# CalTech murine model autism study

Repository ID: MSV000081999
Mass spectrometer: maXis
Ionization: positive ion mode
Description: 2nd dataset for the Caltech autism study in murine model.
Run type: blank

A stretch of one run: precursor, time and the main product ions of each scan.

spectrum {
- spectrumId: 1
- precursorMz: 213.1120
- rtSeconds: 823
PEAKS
87.053|4.47% 128.049|6.49% 130.066|7.39% 130.088|4.03% 131.027|5.15% 131.090|15.21% 168.016|6.26% 184.083|5.15% 199.069|7.16% 199.093|6.71%
213.111|100.00%
}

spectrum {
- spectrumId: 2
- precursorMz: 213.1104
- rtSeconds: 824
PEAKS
84.075|7.93% 130.069|11.11% 130.088|25.71% 137.054|6.35% 145.044|12.70% 160.086|9.20% 166.110|7.93% 174.100|6.98% 213.113|100.00%
}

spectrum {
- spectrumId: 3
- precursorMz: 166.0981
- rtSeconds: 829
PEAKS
108.053|5.04% 109.078|5.41% 123.088|3.92% 124.086|27.81% 125.074|13.99% 126.074|4.29% 126.101|5.04% 127.049|4.66% 139.982|3.36% 149.085|4.10%
166.100|100.00%
}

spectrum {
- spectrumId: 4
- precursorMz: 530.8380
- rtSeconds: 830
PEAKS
90.977|32.23% 95.088|8.89% 105.003|9.63% 107.968|11.11% 129.056|9.63% 133.970|12.96% 158.962|39.26% 191.030|12.60% 226.949|100.00% 227.957|7.78%
228.962|10.00% 245.008|9.63% 246.990|14.07% 261.066|7.78% 296.870|12.96% 318.791|8.89% 339.127|7.78% 358.937|11.48%
}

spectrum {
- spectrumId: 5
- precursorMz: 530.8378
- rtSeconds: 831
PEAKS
87.981|8.16% 90.976|11.22% 158.965|46.61% 189.007|7.48% 216.915|9.52% 226.951|100.00% 227.956|7.82% 282.277|8.50% 302.033|8.84% 309.891|7.82%
360.858|9.52% 362.856|7.48% 368.701|6.81% 377.766|8.50% 466.119|7.14% 485.154|12.24% 491.276|7.14% 528.418|7.14%
}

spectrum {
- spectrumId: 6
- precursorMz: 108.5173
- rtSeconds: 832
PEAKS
98.951|100.00%
}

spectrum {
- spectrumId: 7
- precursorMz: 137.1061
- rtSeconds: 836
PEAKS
97.076|7.91% 116.972|7.91% 117.960|5.38% 137.105|100.00%
}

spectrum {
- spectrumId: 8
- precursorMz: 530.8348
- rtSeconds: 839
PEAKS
90.976|57.57% 101.062|10.08% 158.964|56.74% 164.000|9.24% 169.035|9.66% 226.891|10.50% 226.950|100.00% 282.136|9.24% 292.934|11.77% 294.920|9.66%
298.966|17.22% 328.018|11.35% 362.920|10.08% 363.072|10.50% 405.202|10.50% 414.775|10.50% 442.994|10.08% 466.948|9.66%
}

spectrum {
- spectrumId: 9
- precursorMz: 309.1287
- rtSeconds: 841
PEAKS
80.947|22.97% 160.049|9.01% 172.981|12.61% 214.245|9.46% 223.091|8.56% 226.954|31.54% 242.903|11.71% 266.956|8.56% 267.064|8.56% 283.837|11.26%
307.169|6.30% 309.130|100.00%
}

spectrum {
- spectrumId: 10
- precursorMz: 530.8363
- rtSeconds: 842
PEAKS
90.975|14.69% 132.993|13.49% 135.008|14.69% 157.128|10.31% 158.964|63.87% 168.039|9.12% 192.903|9.92% 201.041|9.52% 226.948|100.00% 294.936|13.89%
299.100|9.12% 316.255|8.33% 332.798|7.93% 342.156|9.12% 344.819|9.12% 362.924|15.08% 392.208|13.49% 416.813|13.89%
}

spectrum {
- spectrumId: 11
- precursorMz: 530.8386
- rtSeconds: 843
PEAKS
107.969|6.98% 147.013|8.31% 158.937|8.97% 158.961|44.51% 196.832|10.96% 200.952|6.98% 216.921|7.64% 226.950|100.00% 258.954|7.31% 294.948|13.62%
322.312|7.31% 332.693|10.96% 362.924|22.25% 395.028|11.96% 459.975|7.64% 470.348|7.97% 500.127|10.30% 529.267|11.63%
}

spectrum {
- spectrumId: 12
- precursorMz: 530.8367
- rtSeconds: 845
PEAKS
90.977|18.29% 147.007|9.74% 158.964|66.36% 162.997|9.44% 171.102|8.56% 184.882|8.26% 193.076|7.08% 220.814|7.67% 226.949|100.00% 227.000|7.67%
238.046|9.14% 255.123|9.74% 277.035|9.74% 281.989|7.67% 298.973|7.37% 362.932|9.74% 395.283|7.97% 484.970|10.33%
}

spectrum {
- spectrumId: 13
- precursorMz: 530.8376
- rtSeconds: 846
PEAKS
90.976|22.81% 158.961|33.13% 185.886|10.00% 190.897|6.87% 226.951|100.00% 227.125|8.12% 227.962|10.00% 231.065|8.44% 294.938|12.82% 295.069|6.56%
296.850|6.56% 325.010|7.19% 336.010|7.19% 392.875|8.12% 447.056|7.50% 488.492|7.50% 524.023|7.81% 529.331|13.44%
}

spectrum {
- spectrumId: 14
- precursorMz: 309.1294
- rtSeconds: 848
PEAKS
90.976|15.31% 107.966|14.59% 124.087|10.32% 162.908|8.54% 168.038|9.61% 170.968|9.25% 174.904|9.97% 175.032|9.61% 184.889|8.90% 189.053|8.18%
241.031|9.97% 242.997|10.68% 262.031|8.90% 267.064|8.54% 268.994|10.68% 272.176|9.25% 307.112|7.83% 309.130|100.00%
}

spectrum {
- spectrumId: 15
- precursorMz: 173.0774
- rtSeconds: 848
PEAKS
87.056|6.11% 90.980|4.58% 129.061|8.14% 131.081|9.16% 156.124|4.83% 173.079|100.00%
}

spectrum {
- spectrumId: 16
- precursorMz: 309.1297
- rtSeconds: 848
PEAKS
90.975|10.73% 144.980|9.44% 161.012|8.15% 163.069|12.02% 166.104|10.73% 175.034|7.73% 207.016|7.73% 238.902|11.16% 245.062|10.30% 249.985|8.15%
264.087|9.01% 306.992|7.73% 307.151|12.02% 307.310|7.73% 309.126|100.00%
}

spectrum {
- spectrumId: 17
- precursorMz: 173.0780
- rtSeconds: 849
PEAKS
87.045|3.97% 90.977|6.77% 99.043|4.91% 160.892|7.95% 173.078|100.00%
}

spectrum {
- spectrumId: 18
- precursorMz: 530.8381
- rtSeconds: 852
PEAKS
90.976|33.91% 158.964|28.64% 217.874|9.25% 218.922|11.01% 226.917|13.66% 226.952|100.00% 242.933|9.25% 256.943|9.69% 256.968|11.01% 294.295|8.81%
294.939|19.82% 363.934|10.57% 395.249|10.57% 486.995|11.01% 489.032|11.01% 496.601|18.51% 512.981|10.57% 529.291|26.88%
}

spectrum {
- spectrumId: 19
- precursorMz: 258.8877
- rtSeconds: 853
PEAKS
90.977|100.00% 109.073|14.66% 147.009|7.56% 152.981|8.45% 159.087|11.55% 178.083|13.33% 190.018|26.22% 190.966|9.33% 200.065|10.22% 211.097|6.67%
217.118|9.33% 227.062|7.11% 228.061|8.89% 240.086|20.00% 257.094|8.45% 257.139|28.44% 257.269|15.11%
}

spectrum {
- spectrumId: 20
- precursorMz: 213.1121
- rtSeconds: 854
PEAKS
85.050|6.49% 101.072|8.16% 129.046|5.86% 130.085|5.65% 143.003|6.90% 168.144|5.02% 170.150|5.02% 173.100|4.39% 195.130|5.86% 213.113|100.00%
}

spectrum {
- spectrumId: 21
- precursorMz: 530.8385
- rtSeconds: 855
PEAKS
90.975|16.43% 158.962|19.23% 162.997|11.54% 186.882|6.64% 201.021|7.69% 226.925|8.74% 226.948|100.00% 243.935|11.19% 244.029|8.74% 261.001|7.69%
289.178|12.94% 299.116|6.99% 332.069|7.69% 334.963|10.14% 336.798|7.34% 336.935|9.09% 365.305|6.99% 407.170|12.94%
}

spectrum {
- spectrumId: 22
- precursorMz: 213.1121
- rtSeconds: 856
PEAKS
82.946|3.41% 130.090|4.55% 173.096|4.17% 206.939|5.69% 213.113|100.00%
}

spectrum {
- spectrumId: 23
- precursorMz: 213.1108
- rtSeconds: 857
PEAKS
99.108|4.27% 130.089|6.30% 145.071|4.06% 152.087|6.30% 173.093|4.88% 213.112|100.00%
}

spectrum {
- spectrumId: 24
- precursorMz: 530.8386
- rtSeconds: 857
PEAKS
120.000|8.22% 120.987|9.35% 158.965|56.64% 174.936|10.20% 226.951|100.00% 227.940|7.37% 243.938|8.22% 326.878|6.80% 339.157|7.93% 347.001|8.78%
361.170|9.06% 362.924|13.32% 364.148|6.52% 365.018|7.93% 394.806|10.20% 487.833|8.78% 489.779|6.80% 527.710|6.52%
}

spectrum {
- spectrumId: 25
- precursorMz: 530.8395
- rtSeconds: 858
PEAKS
90.981|11.65% 158.964|18.18% 170.030|10.23% 184.888|7.67% 216.917|7.10% 226.892|7.10% 226.949|100.00% 227.964|14.77% 228.956|9.09% 230.989|6.82%
294.939|10.23% 298.967|8.52% 325.987|7.10% 362.927|11.93% 461.004|7.39% 471.226|9.09% 485.012|12.21% 529.228|12.78%
}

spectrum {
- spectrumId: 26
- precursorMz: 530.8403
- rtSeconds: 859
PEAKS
80.948|8.10% 90.966|13.38% 132.982|7.75% 158.965|33.11% 163.998|8.10% 180.984|8.45% 206.889|8.10% 226.951|100.00% 270.975|8.10% 294.935|9.51%
310.300|7.75% 328.075|8.10% 363.018|11.62% 364.854|7.04% 462.997|9.16% 469.327|9.51% 511.316|11.27% 529.311|9.16%
}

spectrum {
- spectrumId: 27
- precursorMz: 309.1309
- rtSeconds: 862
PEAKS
90.978|22.14% 104.006|8.57% 136.113|9.64% 162.990|7.86% 167.038|7.50% 175.042|18.93% 179.129|11.07% 202.141|7.86% 237.009|8.93% 239.900|7.14%
243.060|9.28% 243.112|8.93% 249.116|10.00% 267.052|8.93% 268.071|7.86% 274.141|8.93% 307.285|7.86% 309.131|100.00%
}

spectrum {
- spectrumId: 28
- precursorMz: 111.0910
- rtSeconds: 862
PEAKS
97.010|26.81% 100.008|11.36% 106.015|37.28% 111.090|100.00%
}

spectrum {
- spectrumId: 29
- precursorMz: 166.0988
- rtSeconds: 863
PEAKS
80.952|5.73% 107.057|12.76% 121.053|4.95% 124.049|6.25% 124.086|54.69% 124.113|5.73% 136.100|4.95% 149.081|8.33% 149.109|8.07% 151.011|7.29%
166.096|100.00%
}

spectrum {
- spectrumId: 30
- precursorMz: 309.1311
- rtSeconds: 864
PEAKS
90.978|10.38% 119.046|8.07% 165.062|8.46% 184.887|10.00% 184.968|7.31% 209.085|7.69% 242.066|5.38% 243.936|9.23% 246.013|10.00% 260.886|8.07%
287.038|7.31% 290.172|7.31% 291.045|10.38% 306.715|7.69% 307.195|20.76% 309.130|100.00%
}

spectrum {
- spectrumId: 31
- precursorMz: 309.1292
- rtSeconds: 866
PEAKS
172.976|7.84% 174.929|15.69% 184.884|16.66% 223.213|9.80% 266.065|9.80% 266.897|11.77% 288.111|12.26% 309.132|100.00%
}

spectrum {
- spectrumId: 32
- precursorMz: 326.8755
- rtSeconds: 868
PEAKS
90.976|100.00% 158.962|86.52% 187.120|4.17% 190.020|4.33% 190.900|4.33% 205.972|6.57% 210.034|4.33% 210.854|5.61% 210.881|4.65% 218.916|4.33%
243.880|4.17% 261.887|6.25% 265.882|4.81% 279.903|5.61% 284.910|13.62% 302.930|4.65% 325.170|6.41% 325.204|5.61%
}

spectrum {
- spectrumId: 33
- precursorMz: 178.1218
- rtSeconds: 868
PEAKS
90.974|6.31% 119.048|13.95% 121.063|8.64% 135.092|7.64% 137.098|12.62% 138.099|6.65% 176.103|7.31% 178.120|100.00%
}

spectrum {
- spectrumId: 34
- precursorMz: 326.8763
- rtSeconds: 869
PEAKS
90.976|100.00% 91.973|5.25% 101.068|5.06% 132.987|6.03% 158.926|6.23% 158.965|64.79% 172.902|5.84% 172.979|7.59% 210.885|5.84% 216.921|7.78%
218.917|12.65% 230.901|7.39% 243.889|5.06% 245.879|7.20% 261.895|21.20% 266.124|5.64% 280.940|5.25% 325.189|12.06%
}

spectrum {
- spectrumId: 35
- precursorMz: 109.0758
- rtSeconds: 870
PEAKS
98.950|6.52% 109.075|100.00%
}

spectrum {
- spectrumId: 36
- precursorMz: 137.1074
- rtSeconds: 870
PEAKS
136.086|14.89% 137.073|6.62% 137.106|100.00%
}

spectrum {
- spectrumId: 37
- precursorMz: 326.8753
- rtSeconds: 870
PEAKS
90.954|7.18% 90.976|96.53% 107.965|7.47% 118.968|9.20% 158.964|100.00% 186.223|8.04% 218.922|7.76% 243.882|10.92% 245.870|7.76% 251.909|7.47%
261.888|6.90% 262.896|8.33% 265.008|9.48% 286.310|8.33% 286.992|7.47% 302.920|7.18% 307.257|7.76% 325.282|8.91%
}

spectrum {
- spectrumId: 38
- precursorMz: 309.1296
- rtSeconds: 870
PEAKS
90.979|13.44% 93.066|5.88% 101.070|7.28% 107.969|5.88% 108.882|7.28% 137.098|7.00% 175.036|5.88% 175.950|5.88% 184.880|8.69% 194.980|7.56%
240.964|10.08% 242.847|7.28% 246.036|12.32% 266.286|5.32% 266.882|6.72% 267.060|13.72% 307.153|8.40% 309.132|100.00%
}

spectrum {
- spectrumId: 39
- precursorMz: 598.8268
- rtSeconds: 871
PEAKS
90.975|47.85% 101.075|21.06% 158.962|44.02% 162.993|14.36% 189.008|15.31% 197.079|11.48% 200.952|24.88% 225.992|13.39% 226.951|100.00% 227.950|12.92%
257.282|11.96% 260.925|13.88% 294.936|46.41% 308.964|11.48% 362.921|54.54% 430.930|28.22% 580.172|13.39% 596.381|12.44%
}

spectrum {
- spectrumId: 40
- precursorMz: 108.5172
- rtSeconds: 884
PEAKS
80.939|20.00% 98.014|100.00% 98.952|21.67% 106.016|27.49% 107.017|42.50%
}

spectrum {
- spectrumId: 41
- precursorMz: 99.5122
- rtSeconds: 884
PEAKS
79.001|10.12% 87.006|3.40% 88.005|35.16% 89.003|4.54% 92.947|4.80% 97.009|100.00% 98.009|7.15%
}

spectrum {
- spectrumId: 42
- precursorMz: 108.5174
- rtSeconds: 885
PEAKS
74.997|16.32% 80.918|21.42% 87.003|18.87% 96.009|5.61% 97.012|15.31% 98.013|100.00% 98.949|10.71% 100.014|13.77%
}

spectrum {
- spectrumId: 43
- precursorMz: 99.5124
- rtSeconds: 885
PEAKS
78.989|3.45% 83.998|3.79% 88.004|34.91% 89.000|4.48% 96.924|6.32% 96.978|4.94% 97.010|100.00% 98.008|10.45%
}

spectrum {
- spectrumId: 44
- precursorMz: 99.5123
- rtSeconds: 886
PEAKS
74.937|7.01% 87.003|4.21% 88.005|44.92% 88.023|6.56% 89.005|4.26% 96.009|7.18% 97.010|100.00% 98.008|17.49%
}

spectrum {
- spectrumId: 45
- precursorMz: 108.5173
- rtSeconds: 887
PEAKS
74.939|6.67% 78.011|6.90% 80.000|7.62% 86.009|8.81% 87.005|11.43% 88.004|9.28% 89.011|9.05% 89.953|5.00% 96.080|6.67% 97.010|33.81%
98.013|100.00% 100.014|9.28% 101.011|6.43% 101.126|4.05% 104.020|5.24% 104.038|7.14% 106.016|5.00%
}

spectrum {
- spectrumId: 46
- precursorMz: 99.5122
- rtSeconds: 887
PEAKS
87.004|7.18% 88.004|43.99% 97.010|100.00% 98.006|10.60%
}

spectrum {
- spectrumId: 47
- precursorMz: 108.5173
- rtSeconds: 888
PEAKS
78.002|5.80% 78.011|6.78% 86.008|23.67% 87.004|60.30% 89.008|3.05% 95.012|16.31% 96.008|40.38% 97.010|6.38% 97.987|3.05% 98.014|100.00%
98.950|4.62% 100.008|3.63% 100.021|4.13% 103.971|3.24% 104.035|5.60% 106.135|3.34%
}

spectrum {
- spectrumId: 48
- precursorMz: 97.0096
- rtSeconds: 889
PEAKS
76.999|35.64% 77.998|13.87% 85.007|12.87% 86.007|11.88% 87.005|91.11% 88.004|36.65% 90.944|12.87% 94.012|9.90% 95.010|14.86% 97.009|100.00%
}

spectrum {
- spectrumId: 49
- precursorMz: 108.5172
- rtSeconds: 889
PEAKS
77.999|3.89% 82.996|4.67% 86.006|38.13% 87.004|100.00% 91.002|3.19% 95.012|23.27% 95.030|3.89% 96.010|37.50% 97.008|10.27% 97.954|7.08%
98.013|49.73% 99.947|10.27% 105.015|4.67% 106.015|7.63%
}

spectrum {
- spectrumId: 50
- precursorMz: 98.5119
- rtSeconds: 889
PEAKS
77.999|4.87% 79.001|5.07% 86.006|8.40% 87.004|100.00% 88.005|14.05% 90.948|4.82% 96.010|42.48% 97.009|37.60%
}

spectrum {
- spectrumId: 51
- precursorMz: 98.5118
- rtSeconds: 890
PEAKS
77.998|3.80% 86.007|4.33% 87.004|100.00% 88.004|4.40% 90.948|4.99% 96.009|84.72% 97.009|19.18%
}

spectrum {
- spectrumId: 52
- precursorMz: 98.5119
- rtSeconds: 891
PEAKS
77.998|9.40% 82.996|3.32% 86.006|5.54% 87.004|100.00% 88.005|5.52% 90.948|5.52% 95.011|5.30% 96.009|71.00% 97.010|11.65%
}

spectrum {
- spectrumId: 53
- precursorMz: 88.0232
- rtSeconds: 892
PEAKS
77.002|13.25% 78.000|30.12% 85.008|8.31% 86.006|100.00%
}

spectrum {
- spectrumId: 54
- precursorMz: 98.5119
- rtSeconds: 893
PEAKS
77.999|12.82% 86.006|3.06% 87.004|100.00% 88.005|3.72% 90.948|6.92% 95.011|6.11% 96.009|77.10% 97.009|3.67%
}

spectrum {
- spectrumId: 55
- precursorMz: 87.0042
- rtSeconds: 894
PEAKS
77.999|10.87% 87.004|100.00%
}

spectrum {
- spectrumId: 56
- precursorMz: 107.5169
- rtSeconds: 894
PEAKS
75.012|14.60% 77.000|7.08% 79.991|9.29% 86.008|100.00% 87.004|32.30% 88.021|6.20% 95.011|50.44% 98.012|10.62% 105.998|13.27%
}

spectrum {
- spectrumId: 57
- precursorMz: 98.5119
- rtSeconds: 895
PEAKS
78.000|9.81% 86.006|5.87% 87.004|100.00% 90.948|4.77% 96.009|67.72% 97.010|5.19%
}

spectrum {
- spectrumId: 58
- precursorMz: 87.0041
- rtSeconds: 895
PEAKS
78.000|30.94% 78.502|22.10% 87.004|100.00%
}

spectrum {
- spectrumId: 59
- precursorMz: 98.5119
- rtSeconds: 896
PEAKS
77.999|8.81% 86.007|5.28% 87.004|100.00% 90.947|3.54% 95.011|4.54% 96.009|81.69% 97.010|5.47%
}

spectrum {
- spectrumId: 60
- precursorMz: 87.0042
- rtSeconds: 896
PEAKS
74.936|15.86% 77.000|6.21% 77.999|21.73% 87.004|100.00%
}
